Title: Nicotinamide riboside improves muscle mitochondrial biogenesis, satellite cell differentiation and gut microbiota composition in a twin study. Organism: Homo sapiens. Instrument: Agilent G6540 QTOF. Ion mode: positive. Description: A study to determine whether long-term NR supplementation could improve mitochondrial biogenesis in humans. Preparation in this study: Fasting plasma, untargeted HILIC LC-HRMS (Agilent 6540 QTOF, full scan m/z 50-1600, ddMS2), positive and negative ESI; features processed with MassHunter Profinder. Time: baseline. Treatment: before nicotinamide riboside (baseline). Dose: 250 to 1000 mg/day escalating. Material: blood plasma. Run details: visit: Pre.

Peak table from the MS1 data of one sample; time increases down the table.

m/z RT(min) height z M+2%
272.186 1.15 1.8e3 - -
312.325 1.15 1.2e3 - -
645.496 1.15 1.2e3 1 -
284.186 1.15 1.0e3 - -
288.221 1.15 6.0e2 - -
396.360 1.15 5.8e2 - -
181.169 1.15 5.0e2 - -
381.334 1.15 5.0e2 - -
170.127 1.15 4.7e2 - -
256.174 1.15 4.3e2 - -
226.179 1.16 9.2e2 - -
626.302 1.16 9.1e2 - -
195.185 1.16 6.3e2 - -
498.403 1.16 4.9e2 - -
365.344 1.16 4.8e2 - -
172.955 1.16 4.1e2 - -
572.370 1.17 1.7e3 - -
174.149 1.17 8.5e2 - -
239.152 1.17 8.4e2 - -
445.291 1.17 5.9e2 - -
214.182 1.17 4.6e2 - -
290.285 1.17 4.4e2 - -
119.089 1.17 4.2e2 - -
619.480 1.18 1.9e3 1 -
302.196 1.18 1.7e3 - -
346.260 1.18 1.3e3 - -
606.451 1.18 7.2e2 - -
340.354 1.18 6.9e2 - -
74.096 1.18 5.7e2 - -
100.112 1.18 5.2e2 - -
550.386 1.19 2.1e3 1 -
122.081 1.19 8.5e2 - -
316.320 1.19 6.5e2 - -
679.509 1.19 5.8e2 - -
203.065 1.19 5.7e2 - -
309.294 1.19 5.6e2 - -
202.145 1.19 5.3e2 - -
213.112 1.19 5.0e2 - -
114.055 1.20 1.2e3 - -
536.371 1.20 1.1e3 - -
538.388 1.20 1.1e3 - -
676.284 1.20 1.0e3 - -
633.229 1.20 8.4e2 - -
229.198 1.20 6.4e2 - -
272.233 1.20 5.8e2 - -
309.299 1.20 5.6e2 - -
289.293 1.20 4.8e2 - -
214.181 1.20 4.7e2 - -
211.144 1.20 4.4e2 - -
582.294 1.21 8.0e2 - -
672.525 1.21 4.6e2 - -
566.321 1.22 1.1e3 - -
614.261 1.22 8.1e2 1 -
234.222 1.22 7.7e2 - -
617.464 1.22 6.8e2 - -
623.289 1.22 6.6e2 - -
1087.671 1.22 5.7e2 - -
218.078 1.22 4.6e2 - -
112.039 1.22 4.3e2 - -
542.429 1.22 4.2e2 - -
595.347 1.23 1.8e3 - -
562.327 1.23 1.7e3 - -
105.954 1.23 1.5e3 - -
613.256 1.23 1.2e3 - -
1004.709 1.23 8.4e2 - -
282.280 1.23 7.8e2 - -
1070.720 1.23 7.3e2 - -
193.142 1.23 7.2e2 - -
122.054 1.23 5.5e2 - -
732.344 1.23 5.3e2 - -
280.238 1.23 4.7e2 - -
624.295 1.23 4.5e2 - -
1023.674 1.23 4.4e2 - -
1001.692 1.24 1.8e3 1 -
560.310 1.24 1.8e3 1 -
227.175 1.24 1.8e3 - -
336.324 1.24 1.2e3 - -
504.343 1.24 9.8e2 - -
300.201 1.24 6.0e2 - -
580.435 1.24 5.7e2 - -
148.112 1.24 5.5e2 - -
237.233 1.24 4.9e2 - -
744.585 1.24 4.2e2 - -
251.186 1.24 4.2e2 - -
429.338 1.24 3.9e2 - -
468.389 1.25 2.3e3 - -
391.283 1.25 8.6e2 - -
612.248 1.25 7.2e2 - -
600.330 1.25 5.5e2 - -
428.385 1.25 5.2e2 - -
708.501 1.25 4.7e2 - -
258.170 1.26 1.7e3 - -
999.675 1.26 1.4e3 - -
591.318 1.26 1.4e3 1 -
611.241 1.26 1.1e3 - -
621.270 1.26 7.4e2 - -
585.374 1.26 6.3e2 - -
145.985 1.26 6.2e2 - -
136.061 1.26 5.4e2 - -
272.229 1.26 4.4e2 - -
